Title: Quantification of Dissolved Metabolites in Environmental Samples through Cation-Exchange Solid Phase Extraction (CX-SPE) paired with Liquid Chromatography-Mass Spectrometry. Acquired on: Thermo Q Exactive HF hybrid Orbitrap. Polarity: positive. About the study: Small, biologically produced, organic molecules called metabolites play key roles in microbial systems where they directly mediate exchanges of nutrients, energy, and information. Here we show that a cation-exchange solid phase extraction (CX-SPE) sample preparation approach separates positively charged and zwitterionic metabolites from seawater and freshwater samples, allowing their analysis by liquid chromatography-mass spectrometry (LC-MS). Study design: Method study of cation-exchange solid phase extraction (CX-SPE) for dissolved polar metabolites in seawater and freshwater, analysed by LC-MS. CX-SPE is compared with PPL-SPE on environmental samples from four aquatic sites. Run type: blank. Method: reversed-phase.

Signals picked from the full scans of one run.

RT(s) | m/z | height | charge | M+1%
476 | 300.123 | 2.1e5 | - | -
476 | 237.091 | 1.9e5 | - | -
476 | 231.102 | 1.9e5 | - | -
476 | 124.041 | 1.2e5 | - | -
476 | 265.086 | 9.3e4 | - | -
476 | 241.089 | 2.4e5 | - | -
476 | 172.170 | 2.2e5 | - | -
476 | 247.133 | 3.9e5 | 1 | 15
477 | 287.106 | 1.6e5 | - | -
477 | 186.185 | 1.3e5 | - | -
477 | 147.044 | 1.1e5 | - | -
477 | 364.191 | 9.4e4 | - | -
477 | 439.121 | 8.8e4 | - | -
477 | 227.184 | 1.2e5 | - | -
477 | 315.137 | 1.2e5 | - | -
477 | 245.154 | 8.4e4 | - | -
477 | 282.113 | 2.4e5 | 1 | 21
477 | 194.066 | 1.6e5 | - | -
477 | 189.127 | 1.3e5 | - | -
477 | 198.185 | 1.0e5 | - | -
477 | 446.109 | 1.0e5 | - | -
478 | 188.563 | 4.0e5 | - | -
478 | 289.249 | 1.1e5 | - | -
478 | 384.181 | 8.6e4 | - | -
478 | 267.102 | 2.6e5 | 1 | 21
478 | 266.173 | 1.1e5 | - | -
478 | 261.112 | 2.6e5 | 1 | 22
479 | 331.133 | 1.1e5 | - | -
479 | 247.165 | 2.7e5 | - | -
479 | 269.147 | 2.7e5 | - | -
479 | 292.223 | 1.5e5 | - | -
479 | 225.543 | 1.9e5 | 2 | 30
479 | 231.159 | 1.7e5 | - | -
479 | 306.025 | 1.0e5 | - | -
479 | 447.347 | 8.6e4 | - | -
480 | 255.138 | 1.5e5 | - | -
480 | 249.112 | 2.7e5 | - | -
480 | 237.149 | 1.3e5 | - | -
480 | 199.591 | 9.8e4 | - | -
481 | 188.563 | 4.4e5 | - | -
481 | 223.097 | 4.3e5 | - | -
481 | 261.185 | 2.0e5 | - | -
481 | 245.078 | 1.8e5 | - | -
481 | 225.058 | 1.8e5 | - | -
481 | 268.154 | 9.6e4 | - | -
481 | 177.055 | 5.8e5 | 1 | 12
481 | 190.050 | 1.3e5 | - | -
482 | 439.121 | 1.8e5 | 1 | 26
482 | 241.086 | 1.7e5 | 1 | 27
482 | 241.089 | 1.2e5 | - | -
482 | 223.075 | 2.6e5 | 1 | 17
482 | 421.048 | 1.5e5 | - | -
482 | 287.091 | 1.1e5 | - | -
482 | 247.169 | 9.6e4 | - | -
482 | 179.107 | 4.3e5 | 1 | 12
482 | 467.153 | 2.3e5 | 1 | 33
483 | 306.116 | 3.5e5 | 1 | 17
483 | 261.058 | 3.0e5 | 1 | 15
483 | 278.085 | 2.9e5 | 1 | 13
483 | 283.040 | 2.2e5 | - | -
483 | 247.097 | 9.4e4 | - | -
483 | 484.179 | 9.6e4 | - | -
483 | 124.041 | 1.1e5 | - | -
484 | 190.541 | 2.1e5 | - | -
484 | 267.102 | 4.2e5 | 1 | 19
484 | 203.060 | 3.0e5 | 2 | 19
484 | 249.091 | 2.5e5 | 1 | 24
484 | 239.107 | 2.4e5 | 1 | 18
484 | 229.122 | 2.2e5 | - | -
484 | 221.096 | 1.6e5 | - | -
484 | 177.127 | 9.3e4 | - | -
484 | 285.112 | 8.9e4 | - | -
484 | 187.546 | 1.9e5 | - | -
484 | 225.091 | 1.3e5 | - | -
484 | 219.048 | 1.0e5 | - | -
485 | 303.159 | 8.6e4 | - | -
485 | 252.244 | 1.8e5 | - | -
485 | 331.191 | 9.0e4 | - | -
485 | 276.196 | 3.0e5 | 1 | 19
485 | 187.075 | 1.1e5 | - | -
486 | 253.086 | 2.3e5 | - | -
486 | 235.075 | 1.6e5 | - | -
486 | 255.138 | 1.3e5 | - | -
486 | 207.560 | 1.2e5 | - | -
486 | 187.047 | 1.0e5 | - | -
487 | 478.151 | 9.1e4 | - | -
487 | 293.081 | 8.5e4 | - | -
488 | 225.543 | 1.9e5 | 2 | 21
488 | 279.105 | 1.3e5 | - | -
488 | 217.573 | 1.0e5 | - | -
488 | 263.070 | 8.4e4 | - | -
488 | 271.133 | 3.6e5 | 1 | 17
488 | 278.175 | 1.2e5 | - | -
489 | 245.117 | 4.5e5 | 1 | 20
489 | 263.164 | 1.1e5 | - | -
489 | 212.581 | 9.7e4 | - | -
489 | 255.159 | 1.9e5 | 1 | 19
489 | 404.138 | 8.7e4 | - | -
489 | 220.596 | 5.0e5 | 2 | 28
489 | 275.128 | 4.9e5 | 1 | 15
490 | 279.159 | 2.9e5 | 1 | 18
490 | 263.128 | 2.2e5 | 1 | 19
490 | 175.112 | 8.4e4 | - | -
490 | 111.021 | 4.3e5 | - | -
490 | 233.154 | 1.6e5 | - | -
490 | 251.164 | 1.4e5 | - | -
490 | 181.090 | 1.4e5 | - | -
490 | 285.149 | 1.1e5 | - | -
490 | 223.075 | 9.4e4 | - | -
491 | 267.138 | 2.3e5 | 1 | 22
491 | 239.164 | 1.7e5 | - | -
492 | 191.107 | 2.7e5 | 1 | 14
492 | 433.147 | 1.8e5 | 1 | 30
492 | 468.184 | 1.7e5 | 1 | 29
492 | 223.163 | 1.0e5 | - | -
492 | 187.546 | 2.0e5 | - | -
492 | 188.563 | 4.2e5 | - | -
493 | 284.128 | 1.1e5 | - | -
493 | 266.212 | 1.2e5 | - | -
493 | 309.112 | 1.1e5 | - | -
493 | 239.107 | 4.9e5 | 1 | 18
493 | 305.175 | 1.9e5 | - | -
493 | 440.153 | 1.5e5 | 1 | 39
493 | 257.081 | 1.5e5 | - | -
493 | 200.570 | 1.0e5 | - | -
494 | 279.102 | 5.7e5 | 1 | 20
494 | 251.107 | 2.5e5 | 1 | 20
494 | 229.573 | 1.7e5 | - | -
494 | 243.138 | 9.7e4 | - | -
494 | 295.133 | 9.3e4 | - | -
494 | 188.563 | 4.0e5 | - | -
494 | 350.142 | 1.1e5 | - | -
495 | 241.086 | 1.4e5 | - | -
495 | 269.117 | 9.7e4 | - | -
495 | 283.133 | 8.8e4 | - | -
496 | 343.154 | 8.5e4 | - | -
497 | 223.112 | 1.2e5 | - | -
497 | 299.107 | 9.6e4 | - | -
498 | 209.096 | 5.1e5 | 1 | 16
498 | 319.133 | 2.9e5 | 1 | 24
498 | 231.138 | 1.3e5 | - | -
498 | 448.249 | 9.6e4 | - | -
498 | 188.563 | 3.7e5 | - | -
498 | 316.155 | 2.7e5 | 1 | 29
498 | 300.160 | 1.7e5 | 1 | 22
498 | 277.084 | 1.2e5 | - | -
499 | 208.568 | 2.6e5 | - | -
499 | 188.055 | 2.0e5 | 2 | 30
499 | 272.128 | 1.6e5 | - | -
499 | 257.168 | 9.8e4 | - | -
500 | 261.112 | 1.6e5 | - | -
500 | 346.202 | 1.2e5 | - | -
500 | 158.981 | 1.2e5 | - | -
500 | 331.154 | 1.0e5 | - | -
500 | 215.107 | 9.5e4 | - | -
501 | 281.117 | 2.0e5 | 1 | 21
501 | 341.244 | 8.9e4 | - | -
501 | 301.144 | 2.1e5 | 1 | 21
501 | 243.102 | 1.7e5 | - | -
502 | 275.164 | 2.5e5 | 1 | 25
502 | 124.041 | 1.3e5 | - | -
502 | 247.097 | 9.9e4 | - | -
503 | 440.153 | 2.7e5 | 1 | 32
503 | 423.126 | 1.1e5 | - | -
503 | 397.090 | 9.6e4 | - | -
503 | 392.134 | 2.5e5 | 1 | 24
503 | 233.117 | 2.4e5 | - | -
503 | 420.165 | 1.4e5 | 1 | 29
504 | 284.168 | 5.2e5 | 1 | 15
504 | 256.137 | 3.6e5 | 1 | 14
504 | 251.074 | 4.7e5 | 1 | 16
504 | 305.117 | 2.5e5 | 1 | 23
504 | 265.180 | 9.5e4 | - | -
505 | 272.128 | 1.2e5 | - | -
505 | 179.107 | 2.8e5 | - | -
505 | 281.081 | 9.6e4 | - | -
506 | 124.041 | 1.2e5 | - | -
506 | 255.105 | 3.0e5 | 1 | 16
506 | 241.086 | 1.2e5 | - | -
507 | 261.149 | 1.1e5 | - | -
507 | 211.169 | 1.1e5 | - | -
507 | 223.573 | 8.6e4 | - | -
507 | 239.107 | 5.7e5 | 1 | 16
507 | 203.060 | 3.0e5 | 2 | 26
507 | 285.112 | 1.4e5 | - | -
507 | 315.159 | 9.0e4 | - | -
507 | 188.563 | 3.9e5 | - | -
507 | 273.254 | 3.2e5 | - | -
507 | 305.175 | 2.8e5 | 1 | 18
507 | 322.201 | 2.0e5 | 1 | 21
507 | 252.243 | 1.2e5 | - | -
507 | 167.999 | 1.1e5 | - | -
507 | 193.159 | 9.7e4 | - | -
507 | 153.033 | 9.2e4 | - | -
508 | 250.178 | 2.6e5 | - | -
508 | 291.099 | 2.3e5 | 1 | 23
508 | 215.575 | 1.6e5 | 2 | 31
508 | 293.121 | 8.3e4 | - | -
508 | 314.175 | 3.1e5 | 1 | 23
508 | 195.062 | 1.0e5 | - | -
